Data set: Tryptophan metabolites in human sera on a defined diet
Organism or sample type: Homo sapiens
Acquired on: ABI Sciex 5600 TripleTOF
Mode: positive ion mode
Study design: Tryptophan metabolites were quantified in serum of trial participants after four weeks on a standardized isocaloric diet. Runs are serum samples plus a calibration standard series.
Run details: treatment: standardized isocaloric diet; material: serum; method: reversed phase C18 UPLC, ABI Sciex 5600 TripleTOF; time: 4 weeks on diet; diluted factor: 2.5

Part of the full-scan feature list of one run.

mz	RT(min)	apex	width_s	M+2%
210.131	10.73	5.7e2	21	-
355.149	10.73	3.1e2	28	-
306.236	10.73	3.0e2	14	-
234.116	10.73	2.7e2	23	-
240.220	10.73	1.8e2	11	-
269.167	10.73	1.5e2	18	-
183.121	10.73	9.9e1	25	-
261.138	10.77	7.4e2	11	-
229.166	10.77	5.4e2	18	-
331.243	10.77	2.6e2	14	-
339.217	10.77	9.7e1	28	-
97.109	10.81	7.5e2	16	-
153.106	10.81	3.6e2	11	-
107.094	10.81	2.2e2	9	-
385.314	10.81	2.1e2	11	-
143.120	10.81	1.6e2	11	-
353.234	10.85	2.9e2	11	-
111.089	10.85	6.8e1	23	-
342.231	10.89	6.7e2	18	-
315.170	10.89	6.4e2	14	-
126.971	10.89	4.0e2	21	-
347.294	10.89	2.6e2	18	-
352.351	10.89	2.3e2	69	-
203.125	10.89	1.7e2	7	-
300.179	10.89	1.6e2	34	-
135.092	10.89	1.4e2	30	-
353.356	10.89	1.2e2	62	-
163.127	10.89	1.2e2	46	-
302.173	10.89	1.1e2	25	-
365.235	10.89	9.2e1	21	-
172.993	10.89	9.2e1	32	-
275.154	10.89	5.8e1	21	-
190.953	10.93	2.0e2	21	-
265.170	10.93	1.9e2	30	-
360.255	10.93	1.8e2	16	-
327.115	10.93	1.7e2	78	-
212.186	10.93	1.6e2	25	-
198.169	10.93	1.5e2	21	-
213.132	10.93	1.5e2	32	-
145.968	10.93	1.5e2	9	-
163.091	10.93	1.4e2	57	-
203.073	10.93	1.3e2	34	-
137.072	10.93	1.2e2	32	-
123.108	10.93	8.7e1	28	-
123.065	10.93	8.7e1	25	-
224.092	10.93	7.8e1	18	-
373.264	10.96	4.2e2	12	-
215.149	10.96	4.2e2	21	-
329.234	10.96	3.5e2	14	-
350.271	10.96	2.7e2	32	-
393.339	10.96	1.5e2	37	-
251.156	10.96	1.1e2	21	-
465.499	10.96	9.0e1	16	-
239.263	10.96	9.0e1	23	-
219.159	10.96	7.1e1	30	-
84.003	11.00	4.1e2	23	-
336.165	11.00	3.3e2	12	-
157.982	11.00	2.2e2	18	-
127.050	11.00	2.0e2	28	-
313.176	11.04	3.4e2	25	-
193.178	11.04	2.3e2	16	-
195.156	11.04	8.8e1	21	-
165.106	11.04	6.9e1	14	-
315.216	11.08	6.3e2	16	-
373.317	11.08	6.1e2	18	-
355.303	11.08	5.3e2	14	-
211.191	11.08	3.2e2	12	-
188.146	11.08	2.4e2	14	-
344.280	11.08	1.8e2	16	-
261.155	11.08	9.2e1	21	-
336.287	11.12	4.4e2	14	-
325.218	11.12	3.7e2	23	-
170.134	11.12	2.1e2	34	-
209.106	11.12	7.5e1	16	-
98.991	11.12	5.2e1	11	-
185.134	11.16	2.1e2	37	-
404.286	11.16	1.6e2	16	-
181.102	11.16	1.0e2	34	-
185.105	11.16	9.9e1	23	-
101.971	11.16	7.2e1	25	-
182.980	11.16	6.7e1	44	-
223.192	11.19	5.7e2	11	-
303.264	11.19	4.3e2	23	-
384.340	11.19	2.6e2	28	-
345.262	11.19	2.5e2	21	-
426.301	11.19	2.5e2	11	-
231.201	11.19	2.4e2	23	-
271.184	11.19	2.2e2	7	-
273.200	11.19	2.0e2	18	-
293.168	11.19	2.0e2	23	-
253.168	11.19	1.8e2	18	-
222.170	11.19	1.8e2	34	-
347.289	11.19	1.7e2	11	-
135.129	11.19	1.3e2	25	-
123.091	11.19	1.1e2	44	-
200.093	11.19	1.1e2	11	-
267.150	11.19	1.1e2	16	-
288.284	11.19	1.1e2	18	-
199.115	11.19	9.6e1	37	-
330.303	11.23	1.4e2	14	-
365.238	11.23	1.4e2	14	-
337.237	11.23	1.0e2	16	-
351.296	11.23	9.6e1	18	-
397.227	11.31	6.6e2	18	-
353.233	11.31	4.8e2	28	-
207.157	11.31	4.3e2	18	-
265.169	11.31	3.3e2	16	-
397.351	11.31	3.0e2	14	-
313.235	11.31	2.6e2	16	-
299.173	11.31	2.5e2	57	-
209.138	11.31	2.0e2	23	-
367.312	11.31	1.7e2	21	-
241.129	11.31	1.2e2	25	-
384.288	11.31	8.3e1	28	-
123.127	11.31	8.1e1	30	-
357.320	11.39	6.9e2	32	-
335.163	11.39	6.0e2	186	-
278.203	11.39	5.5e2	18	-
367.338	11.39	5.3e2	14	-
239.152	11.39	4.4e2	9	-
309.203	11.39	3.4e2	30	-
139.124	11.39	1.3e2	25	-
351.344	11.39	1.2e2	55	-
363.118	11.39	9.7e1	18	-
281.165	11.39	6.8e1	18	-
433.327	11.42	5.6e2	25	-
348.254	11.42	5.1e2	21	-
355.305	11.42	4.2e2	7	-
296.291	11.42	4.0e2	18	-
326.270	11.42	3.8e2	14	-
343.247	11.42	2.8e2	12	-
397.270	11.42	2.0e2	18	-
237.192	11.42	2.0e2	16	-
353.289	11.42	1.6e2	34	-
221.139	11.42	1.6e2	39	-
274.305	11.42	1.3e2	25	-
327.220	11.42	8.6e1	14	-
125.996	11.42	5.5e1	21	-
281.202	11.46	2.6e2	23	-
309.241	11.46	1.1e2	18	-
271.182	11.46	1.1e2	16	-
339.305	11.46	1.0e2	30	-
126.974	11.50	3.6e2	32	-
341.132	11.50	3.3e2	32	-
252.184	11.50	1.6e2	9	-
171.095	11.50	1.1e2	25	-
203.163	11.50	1.1e2	16	-
122.975	11.50	1.0e2	37	-
305.192	11.54	2.3e2	48	-
427.279	11.54	2.1e2	14	-
359.245	11.54	1.5e2	21	-
369.320	11.58	5.0e2	14	-
329.268	11.58	4.3e2	21	-
341.283	11.58	2.2e2	28	-
70.996	11.58	7.0e1	11	-
445.296	11.62	4.4e2	21	-
332.257	11.62	2.5e2	16	-
367.261	11.62	2.4e2	18	-
323.182	11.62	2.3e2	39	-
330.300	11.62	1.7e2	28	-
383.289	11.62	1.2e2	16	-
255.238	11.65	4.6e2	21	-
130.061	11.65	3.5e2	28	-
205.106	11.65	3.0e2	129	-
97.973	11.65	2.4e2	21	-
249.214	11.65	2.0e2	23	-
159.977	11.65	1.9e2	18	-
223.157	11.65	1.5e2	18	-
445.323	11.65	1.3e2	14	-
315.169	11.65	1.1e2	16	-
401.299	11.69	3.3e2	14	-
351.217	11.69	2.7e2	16	-
328.282	11.69	2.0e2	30	-
267.186	11.69	1.2e2	28	-
372.145	11.69	1.0e2	16	-
111.089	11.69	9.8e1	18	-
336.257	11.69	7.6e1	12	-
251.152	11.73	7.0e2	16	-
244.216	11.73	6.6e2	9	-
350.271	11.73	4.2e2	28	-
237.173	11.73	3.9e2	18	-
371.144	11.73	2.4e2	55	-
371.358	11.73	2.1e2	80	-
395.376	11.73	2.0e2	14	-
219.198	11.73	1.9e2	18	-
327.149	11.73	1.7e2	12	-
308.248	11.73	1.5e2	14	-
384.250	11.73	1.4e2	16	-
324.249	11.73	1.4e2	16	-
119.096	11.73	9.8e1	18	-
257.203	11.77	7.3e2	14	-
381.354	11.77	5.1e2	18	-
369.230	11.77	4.8e2	11	-
410.276	11.77	2.8e2	9	-
400.301	11.77	1.6e2	14	-
194.135	11.81	6.8e2	9	-
293.223	11.81	6.2e2	9	-
296.290	11.81	3.7e2	11	-
301.107	11.81	1.7e2	23	-
349.226	11.81	1.6e2	48	-
